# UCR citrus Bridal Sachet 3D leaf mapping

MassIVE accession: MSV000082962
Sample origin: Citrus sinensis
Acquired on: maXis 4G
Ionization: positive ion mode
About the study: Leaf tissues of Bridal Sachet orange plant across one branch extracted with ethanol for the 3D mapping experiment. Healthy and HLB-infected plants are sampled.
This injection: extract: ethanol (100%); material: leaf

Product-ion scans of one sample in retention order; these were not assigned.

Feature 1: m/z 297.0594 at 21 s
strong (>30%): 105.032
medium (5-30%): 123.042 297.061 101.058 256.979 90.049 170.019 121.013 171.017 175.031 193.053 215.030 130.084 150.095

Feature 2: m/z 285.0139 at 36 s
strong (>30%): 152.058
medium (5-30%): 163.048 188.971 265.145 159.008 115.038 206.065 117.052 243.035 175.055 185.082 203.049 231.085 141.057

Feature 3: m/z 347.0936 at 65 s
strong (>30%): 347.096 121.027
medium (5-30%): 303.108 91.055 311.079 140.042 328.197 161.078 127.045 164.914 132.046 156.074 244.093 158.090

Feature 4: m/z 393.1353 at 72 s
strong (>30%): 393.136
medium (5-30%): 150.969 164.042 231.087 177.056 84.043 269.013 287.040 391.148 335.135 105.035 206.057 212.168 308.192

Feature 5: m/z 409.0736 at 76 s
strong (>30%): 409.072 177.059
medium (5-30%): 205.097 407.157 233.023 158.075 199.040 145.029 340.999 154.048 85.031 266.076 296.997 145.059

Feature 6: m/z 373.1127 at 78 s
strong (>30%): 147.042
medium (5-30%): 349.049 145.027 178.057 227.062 269.084 142.099 163.038 356.170 161.013 356.139 119.033 177.041 215.060

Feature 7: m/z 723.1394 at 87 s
strong (>30%): 409.075 177.053 337.049 410.074
medium (5-30%): 178.059 233.026 145.027 199.038 234.029 147.044 193.046 162.028 179.082 373.156

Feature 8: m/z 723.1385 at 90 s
strong (>30%): 409.072 177.052
medium (5-30%): 233.028 337.050 199.036 410.075 145.028 178.060 338.059 147.047 406.158
weak (<5%): 407.171 105.034 405.170

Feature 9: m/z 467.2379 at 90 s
strong (>30%): 467.237
medium (5-30%): 177.055 128.046 465.220 160.073 249.057 305.150 221.057 84.087 188.071 241.029 163.038 427.062 204.094

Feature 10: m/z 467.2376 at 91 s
strong (>30%): 467.238
medium (5-30%): 160.074 465.199
weak (<5%): 145.051 205.136 227.087 276.079 220.094 85.030 437.142 259.080 145.025 448.000 161.060

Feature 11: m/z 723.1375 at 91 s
strong (>30%): 409.074 177.053 233.028
medium (5-30%): 410.074 337.048 178.055 406.161 267.071 199.035 145.049 426.035 140.074 153.126 200.041

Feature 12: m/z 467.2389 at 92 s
strong (>30%): 467.238
medium (5-30%): 160.074 465.192 447.056
weak (<5%): 220.096 171.064 83.050 448.168 268.046 288.106 175.002 293.033 328.119 222.110

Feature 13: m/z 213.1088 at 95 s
strong (>30%): 213.108
medium (5-30%): 195.123 189.047 105.029 115.076
weak (<5%): 89.056 153.152

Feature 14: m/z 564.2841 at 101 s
strong (>30%): 385.207 564.277 177.053 433.108
medium (5-30%): 313.069 133.087 411.155 297.150 511.241 191.084 85.028 129.089 293.088 386.217

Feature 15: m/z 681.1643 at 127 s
strong (>30%): 681.171 337.138 379.075 663.157 325.068 457.113 355.081 337.072 313.088 338.146 307.059 664.162
medium (5-30%): 645.157 309.076

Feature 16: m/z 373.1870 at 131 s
strong (>30%): 247.086
medium (5-30%): 373.182 219.092 229.075 109.102 265.096 296.061 249.107 270.099 222.043 294.145 291.148 302.042 313.080

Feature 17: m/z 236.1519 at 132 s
strong (>30%): 173.099
medium (5-30%): 219.092 145.098 174.103 164.093 201.165 145.070 220.094 149.135 117.070 148.067 182.102 130.998 153.047

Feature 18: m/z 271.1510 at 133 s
strong (>30%): 271.149
medium (5-30%): 247.083 229.070
weak (<5%): 149.055 117.064 189.000 255.069 210.031 226.074 109.103 121.095 128.973 153.069 233.070

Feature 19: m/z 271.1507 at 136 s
strong (>30%): 271.151
weak (<5%): 252.095 173.093 120.100 93.071 119.993 122.063 246.040 117.087 191.018 251.083 147.092 175.042 255.180

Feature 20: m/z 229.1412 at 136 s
strong (>30%): 229.141
medium (5-30%): 109.101 137.095 171.117 182.085
weak (<5%): 177.004 204.963 181.949 139.079

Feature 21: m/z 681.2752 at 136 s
strong (>30%): 301.118 337.138 319.127 361.095 259.107
medium (5-30%): 338.140 204.067 345.142 320.132 302.124 231.111 328.071 313.115 346.075

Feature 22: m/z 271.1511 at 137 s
strong (>30%): 271.152
weak (<5%): 237.027 186.078 247.088 235.016 252.987 162.983 197.108 252.092 223.074 247.007 185.095 228.025 107.951

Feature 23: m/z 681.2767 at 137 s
strong (>30%): 319.134 301.115 337.142 259.108
medium (5-30%): 361.094 679.334 181.082 188.110 345.142 270.097 256.102 260.112 204.062 320.139

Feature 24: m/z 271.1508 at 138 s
strong (>30%): 271.151
weak (<5%): 260.089 105.069 189.104 145.056 244.997 229.084 247.086 252.093 221.152 257.044 252.197 219.014 219.137

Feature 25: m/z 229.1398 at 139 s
strong (>30%): 229.139
medium (5-30%): 210.097 81.070 220.126 207.110 115.075 128.946 132.081 161.073 209.163 211.137
weak (<5%): 227.098 226.998

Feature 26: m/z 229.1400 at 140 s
strong (>30%): 229.139
medium (5-30%): 154.123 204.960 127.036 119.083 123.115 95.085 105.935 109.026 87.008 177.112 189.087 163.931 133.060

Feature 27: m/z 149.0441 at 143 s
strong (>30%): 149.042
medium (5-30%): 133.013 93.038
weak (<5%): 75.029 143.969 94.036 115.003 134.004

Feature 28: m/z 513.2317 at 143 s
strong (>30%): 247.132 409.187
medium (5-30%): 248.136 203.070 265.144 211.107 145.102 147.080 172.085 189.088 511.269 93.072 83.048 137.095

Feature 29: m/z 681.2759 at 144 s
strong (>30%): 337.140 319.125 301.117 259.107 338.142
medium (5-30%): 320.131 206.079 302.121 140.069 346.147 260.110 663.257 681.276 231.105

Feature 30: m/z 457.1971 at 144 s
strong (>30%): 457.199
medium (5-30%): 191.142 160.076 455.202 175.146 256.008 191.113 196.072 203.051 371.230 118.064 249.059 320.050 85.030

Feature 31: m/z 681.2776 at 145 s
strong (>30%): 337.140 319.125 259.108 301.121
medium (5-30%): 302.119 345.148 526.223 327.139 164.075 681.270 278.060 346.142 245.095 291.101

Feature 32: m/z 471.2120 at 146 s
strong (>30%): 471.213
medium (5-30%): 160.070 426.149 454.200 161.098 428.149 119.085 363.121 161.135 307.263 231.047 151.153 87.007 356.114

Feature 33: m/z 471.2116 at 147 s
strong (>30%): 471.214
medium (5-30%): 227.163 105.021 183.087 469.241 225.111 341.133 127.037 342.140 135.064 178.094 207.136 85.026 85.040

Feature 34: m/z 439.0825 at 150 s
strong (>30%): 439.085 407.052 397.181
medium (5-30%): 243.158 127.039 108.087 271.041 437.231 145.050 258.075 363.052 136.119 159.126 193.170

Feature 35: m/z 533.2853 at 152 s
strong (>30%): 533.280
medium (5-30%): 369.114 517.324 160.071 207.060 471.191 127.038 531.243 212.064 121.104 109.100 127.118 245.100 285.081

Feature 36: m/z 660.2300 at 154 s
strong (>30%): 169.085 660.231 351.084 207.136 225.144 161.133 311.141
medium (5-30%): 123.081 226.152 483.124 133.066 657.355 179.142 229.050

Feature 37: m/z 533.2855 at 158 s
strong (>30%): 533.284
medium (5-30%): 160.077
weak (<5%): 121.100 355.120 161.075 470.219 205.140 531.239 207.078 517.312 167.104 81.069 311.145 339.248

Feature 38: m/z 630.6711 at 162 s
strong (>30%): 303.087
medium (5-30%): 465.137 153.017 304.089 449.143 431.132 476.117 85.028 177.054 466.143 129.052 147.062 331.094
weak (<5%): 369.091

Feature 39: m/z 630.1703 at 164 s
strong (>30%): 303.086
medium (5-30%): 465.138 304.088 449.141 177.054 476.117 153.017 377.058 630.163 477.112 301.072 147.064 431.143 395.060

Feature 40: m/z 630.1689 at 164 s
strong (>30%): 303.085
medium (5-30%): 465.138 449.144 153.019 476.111 304.089 630.170 477.114 301.073 177.053 331.104 147.064 611.195 431.135

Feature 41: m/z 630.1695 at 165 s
strong (>30%): 303.085
medium (5-30%): 476.112 465.138 304.089 630.169 449.145 153.018 177.054 377.053 395.064 85.029 477.119
weak (<5%): 611.192 147.062

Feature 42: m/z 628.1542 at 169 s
strong (>30%): 301.067 393.046
medium (5-30%): 463.119 303.092 286.045 153.014 331.100 609.177 483.109 449.150 465.132 302.070 304.079 341.270

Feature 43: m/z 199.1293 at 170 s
strong (>30%): 199.129
medium (5-30%): 153.099 181.129 180.794 163.113 135.113 101.048
weak (<5%): 176.970 183.147

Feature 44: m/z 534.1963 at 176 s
strong (>30%): 516.184 206.046 178.048
medium (5-30%): 149.094 251.171 177.050 517.184 531.302 331.047 269.173 534.190 518.192 97.067 434.686

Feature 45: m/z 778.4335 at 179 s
strong (>30%): 778.436
medium (5-30%): 237.131 761.415
weak (<5%): 170.104 194.126 244.106 480.231 593.320 188.112 351.181 360.208 395.192 334.185 167.115

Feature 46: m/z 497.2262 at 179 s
strong (>30%): 497.223
medium (5-30%): 149.133 299.260 279.236 495.188 175.076 160.068 389.650 453.198 133.095 461.215 311.148 334.100 384.716

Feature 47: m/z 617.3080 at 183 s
strong (>30%): 617.306
medium (5-30%): 302.038 615.099 450.166 601.378 317.071 207.061 429.126 93.072 145.061 183.062 482.191 573.334 524.676

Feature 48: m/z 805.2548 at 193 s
strong (>30%): 329.099 270.088 283.094
medium (5-30%): 255.066 330.097 254.086 253.082 329.057 803.450 153.016 803.331 554.252 271.105 145.052

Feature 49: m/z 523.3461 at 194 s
strong (>30%): 307.263 327.292 289.251 149.132 291.264 309.280 289.047
medium (5-30%): 343.291 121.098 325.276 109.101 201.168 123.115 277.251

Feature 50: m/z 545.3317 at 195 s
strong (>30%): 545.328 543.320
medium (5-30%): 301.061 190.082 109.101 327.295 543.280 366.284 363.228 408.005 273.255 101.054 537.183 542.273

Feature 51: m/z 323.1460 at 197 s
strong (>30%): 323.149
medium (5-30%): 105.091 316.103 87.081 131.049 234.175 290.078 153.108 248.063 107.079 144.142 160.979 247.096 175.042

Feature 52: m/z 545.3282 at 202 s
strong (>30%): 545.327 543.311
medium (5-30%): 235.165 137.057 365.257 543.226 145.102 81.033 474.190 227.002 295.092 412.670 543.188 151.143

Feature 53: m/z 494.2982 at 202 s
strong (>30%): 177.056
medium (5-30%): 177.115 225.185 89.057 100.093 97.067 183.063 331.806 178.058 215.140 311.120 315.179 105.016 106.019

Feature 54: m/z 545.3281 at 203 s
strong (>30%): 545.333 543.312
medium (5-30%): 543.270 217.161 293.181 241.053 365.266 145.081 184.152 333.103 125.088 126.991 135.081 311.158

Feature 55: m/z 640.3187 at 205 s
strong (>30%): 281.174
medium (5-30%): 331.078 282.178 207.062 483.222 207.137 316.048 637.311 332.080 303.068 637.150 177.051 321.175
weak (<5%): 435.101

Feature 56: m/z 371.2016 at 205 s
strong (>30%): 371.204
medium (5-30%): 93.075 207.060 277.229 290.098 292.142 240.094 261.193 357.068 151.038 325.029 85.067 369.304 179.084

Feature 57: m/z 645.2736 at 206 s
strong (>30%): 645.270
medium (5-30%): 207.065 483.227 526.213 195.117 482.317 626.275 339.115 185.039 256.135 278.154 417.145 399.205 302.041

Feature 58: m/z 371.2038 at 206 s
strong (>30%): 371.206
medium (5-30%): 281.147 362.176 316.155 189.087 207.069 133.086 169.085 175.032 177.052 302.122 125.065 151.073 149.094

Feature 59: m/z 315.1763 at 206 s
strong (>30%): 315.176
medium (5-30%): 191.130 250.221 240.194 119.090 171.081 181.085 263.007 202.977 116.055 269.141 213.112 193.037 274.189

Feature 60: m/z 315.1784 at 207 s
strong (>30%): 315.176
medium (5-30%): 283.105 149.049 278.137 237.010 300.142 285.138 253.084 203.097 221.159 105.020 123.043 209.192 212.990
